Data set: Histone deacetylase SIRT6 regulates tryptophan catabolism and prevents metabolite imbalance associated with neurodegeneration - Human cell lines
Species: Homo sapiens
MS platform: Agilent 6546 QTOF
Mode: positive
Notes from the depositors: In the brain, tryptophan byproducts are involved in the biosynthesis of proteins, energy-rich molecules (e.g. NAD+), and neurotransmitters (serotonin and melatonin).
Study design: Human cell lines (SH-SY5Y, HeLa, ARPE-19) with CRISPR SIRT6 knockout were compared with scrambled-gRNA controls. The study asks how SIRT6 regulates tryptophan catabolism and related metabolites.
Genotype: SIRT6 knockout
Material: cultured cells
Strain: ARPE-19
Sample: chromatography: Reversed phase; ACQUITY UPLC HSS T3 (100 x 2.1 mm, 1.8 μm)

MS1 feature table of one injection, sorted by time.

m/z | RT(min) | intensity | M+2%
217.154 | 6.49 | 1.5e5 | -
160.096 | 6.49 | 1.0e5 | -
182.079 | 6.49 | 6.5e4 | -
698.385 | 6.49 | 5.5e4 | 11
618.811 | 6.49 | 3.4e4 | -
824.412 | 6.49 | 2.7e4 | -
618.561 | 6.49 | 2.3e4 | -
160.133 | 6.49 | 2.3e4 | -
206.071 | 6.49 | 2.1e4 | -
472.239 | 6.49 | 2.0e4 | -
127.039 | 6.51 | 3.6e4 | -
273.180 | 6.51 | 2.2e4 | -
453.150 | 6.51 | 2.1e4 | -
405.201 | 6.51 | 2.1e4 | -
246.126 | 6.54 | 1.2e5 | -
197.128 | 6.54 | 1.1e5 | -
115.087 | 6.54 | 8.4e4 | -
96.080 | 6.54 | 4.6e4 | -
340.162 | 6.54 | 4.5e4 | -
153.578 | 6.54 | 3.5e4 | -
369.212 | 6.54 | 3.3e4 | -
255.042 | 6.54 | 3.2e4 | -
424.211 | 6.54 | 2.6e4 | -
832.113 | 6.54 | 2.4e4 | -
283.126 | 6.54 | 2.2e4 | -
177.099 | 6.56 | 1.2e5 | -
204.060 | 6.56 | 7.2e4 | -
90.976 | 6.56 | 6.6e4 | -
117.549 | 6.56 | 4.6e4 | -
194.031 | 6.56 | 4.0e4 | -
125.535 | 6.56 | 2.8e4 | -
80.948 | 6.56 | 2.7e4 | -
245.185 | 6.56 | 2.6e4 | -
510.193 | 6.56 | 2.5e4 | -
439.675 | 6.56 | 2.1e4 | -
408.233 | 6.56 | 2.1e4 | -
223.093 | 6.56 | 2.1e4 | -
109.560 | 6.56 | 1.9e4 | -
97.036 | 6.56 | 1.8e4 | -
102.091 | 6.58 | 8.9e4 | -
995.026 | 6.58 | 6.5e4 | -
340.464 | 6.58 | 4.4e4 | -
380.111 | 6.58 | 4.2e4 | -
137.084 | 6.58 | 3.2e4 | -
536.270 | 6.58 | 2.9e4 | -
606.781 | 6.58 | 2.4e4 | -
231.120 | 6.58 | 2.4e4 | -
551.966 | 6.58 | 2.1e4 | -
419.231 | 6.58 | 1.9e4 | -
498.769 | 6.60 | 1.0e5 | -
281.112 | 6.60 | 9.2e4 | -
454.109 | 6.60 | 8.1e4 | -
604.256 | 6.60 | 6.4e4 | -
349.696 | 6.60 | 2.2e4 | -
227.558 | 6.62 | 1.4e5 | -
423.215 | 6.62 | 2.2e4 | -
156.042 | 6.62 | 2.0e4 | -
830.587 | 6.64 | 1.4e5 | -
712.076 | 6.64 | 1.4e5 | -
712.505 | 6.64 | 1.4e5 | -
263.142 | 6.64 | 9.6e4 | -
712.648 | 6.64 | 8.6e4 | -
301.473 | 6.64 | 8.1e4 | -
249.086 | 6.64 | 7.5e4 | -
711.932 | 6.64 | 6.0e4 | -
996.702 | 6.64 | 6.0e4 | -
830.419 | 6.64 | 5.9e4 | -
623.442 | 6.64 | 5.0e4 | -
712.791 | 6.64 | 5.0e4 | -
996.903 | 6.64 | 4.9e4 | -
623.317 | 6.64 | 4.1e4 | -
997.103 | 6.64 | 3.7e4 | -
996.502 | 6.64 | 3.6e4 | -
205.068 | 6.64 | 3.4e4 | -
623.568 | 6.64 | 3.3e4 | -
623.192 | 6.64 | 3.1e4 | -
280.960 | 6.64 | 3.0e4 | -
541.344 | 6.64 | 2.7e4 | -
997.305 | 6.64 | 2.6e4 | -
530.244 | 6.64 | 2.5e4 | -
339.663 | 6.64 | 2.0e4 | -
403.217 | 6.64 | 1.9e4 | -
357.189 | 6.64 | 1.9e4 | -
996.301 | 6.64 | 1.8e4 | -
140.068 | 6.66 | 1.2e5 | -
494.713 | 6.66 | 1.2e5 | -
283.174 | 6.66 | 1.2e5 | -
295.128 | 6.66 | 1.1e5 | -
516.316 | 6.66 | 8.1e4 | -
988.419 | 6.66 | 7.5e4 | -
258.662 | 6.66 | 6.4e4 | -
321.130 | 6.66 | 5.7e4 | -
321.987 | 6.66 | 4.4e4 | -
234.115 | 6.66 | 3.6e4 | -
679.921 | 6.66 | 3.1e4 | -
332.163 | 6.66 | 2.6e4 | -
225.109 | 6.66 | 2.6e4 | -
141.091 | 6.66 | 2.3e4 | -
680.063 | 6.66 | 2.0e4 | -
277.118 | 6.66 | 1.8e4 | -
430.229 | 6.68 | 9.8e4 | -
248.094 | 6.68 | 6.6e4 | -
286.139 | 6.68 | 4.2e4 | -
262.118 | 6.68 | 2.7e4 | -
512.270 | 6.68 | 2.2e4 | -
859.455 | 6.68 | 2.0e4 | -
399.223 | 6.68 | 2.0e4 | -
230.024 | 6.70 | 4.6e4 | -
174.058 | 6.70 | 4.1e4 | -
398.222 | 6.70 | 3.9e4 | -
261.130 | 6.70 | 3.6e4 | -
552.230 | 6.70 | 3.5e4 | -
144.065 | 6.70 | 3.3e4 | -
795.438 | 6.70 | 3.0e4 | -
680.652 | 6.70 | 2.7e4 | -
695.347 | 6.70 | 2.5e4 | -
680.851 | 6.70 | 2.4e4 | -
680.451 | 6.70 | 2.1e4 | -
923.370 | 6.72 | 1.6e5 | -
224.091 | 6.72 | 7.2e4 | -
405.569 | 6.72 | 6.3e4 | -
420.544 | 6.72 | 6.2e4 | -
797.153 | 6.72 | 6.0e4 | -
412.558 | 6.72 | 6.0e4 | -
393.585 | 6.72 | 5.4e4 | -
830.126 | 6.72 | 5.0e4 | -
490.760 | 6.72 | 4.3e4 | -
704.218 | 6.72 | 4.1e4 | -
821.252 | 6.72 | 4.0e4 | -
351.189 | 6.72 | 4.0e4 | -
246.073 | 6.72 | 3.7e4 | -
703.788 | 6.72 | 3.2e4 | -
404.571 | 6.72 | 3.1e4 | -
258.109 | 6.72 | 3.0e4 | -
673.537 | 6.72 | 2.5e4 | -
824.114 | 6.72 | 2.4e4 | -
185.078 | 6.72 | 2.0e4 | -
826.093 | 6.74 | 1.5e5 | -
279.685 | 6.74 | 1.4e5 | -
826.594 | 6.74 | 1.4e5 | -
708.796 | 6.74 | 9.7e4 | -
353.116 | 6.74 | 8.8e4 | -
708.080 | 6.74 | 8.0e4 | -
619.947 | 6.74 | 6.7e4 | -
620.072 | 6.74 | 6.6e4 | -
825.926 | 6.74 | 6.4e4 | -
708.939 | 6.74 | 6.4e4 | -
991.510 | 6.74 | 5.9e4 | -
704.074 | 6.74 | 5.8e4 | -
826.928 | 6.74 | 5.5e4 | -
991.309 | 6.74 | 5.4e4 | -
703.932 | 6.74 | 5.1e4 | -
620.197 | 6.74 | 4.8e4 | -
619.821 | 6.74 | 4.8e4 | -
991.109 | 6.74 | 4.4e4 | -
991.710 | 6.74 | 4.3e4 | -
821.087 | 6.74 | 3.8e4 | -
991.911 | 6.74 | 2.7e4 | -
704.361 | 6.74 | 2.4e4 | -
286.175 | 6.76 | 5.6e4 | -
363.624 | 6.76 | 2.7e4 | -
330.201 | 6.76 | 2.2e4 | -
821.955 | 6.79 | 1.4e5 | -
822.528 | 6.79 | 1.4e5 | -
822.671 | 6.79 | 8.6e4 | -
962.942 | 6.79 | 6.2e4 | -
958.614 | 6.79 | 5.7e4 | -
821.813 | 6.79 | 4.9e4 | -
962.776 | 6.79 | 4.6e4 | -
316.186 | 6.79 | 2.0e4 | -
998.501 | 6.81 | 1.6e5 | -
792.075 | 6.81 | 1.3e5 | -
912.920 | 6.81 | 1.3e5 | -
831.417 | 6.81 | 1.2e5 | -
912.419 | 6.81 | 1.2e5 | -
679.066 | 6.81 | 1.1e5 | -
552.506 | 6.81 | 1.1e5 | -
552.394 | 6.81 | 1.1e5 | -
679.209 | 6.81 | 1.1e5 | -
997.499 | 6.81 | 1.0e5 | -
791.909 | 6.81 | 9.4e4 | -
552.283 | 6.81 | 9.1e4 | -
678.922 | 6.81 | 8.9e4 | -
792.410 | 6.81 | 8.3e4 | -
679.352 | 6.81 | 8.2e4 | -
782.361 | 6.81 | 8.1e4 | -
782.504 | 6.81 | 7.8e4 | -
713.215 | 6.81 | 7.5e4 | -
713.073 | 6.81 | 7.4e4 | -
713.358 | 6.81 | 6.9e4 | -
921.405 | 6.81 | 6.1e4 | -
782.218 | 6.81 | 6.0e4 | -
782.647 | 6.81 | 5.8e4 | -
790.207 | 6.81 | 5.7e4 | -
733.083 | 6.81 | 5.6e4 | -
834.412 | 6.81 | 5.6e4 | -
733.227 | 6.81 | 5.5e4 | -
913.254 | 6.81 | 5.2e4 | -
950.288 | 6.81 | 5.2e4 | -
319.135 | 6.81 | 5.1e4 | -
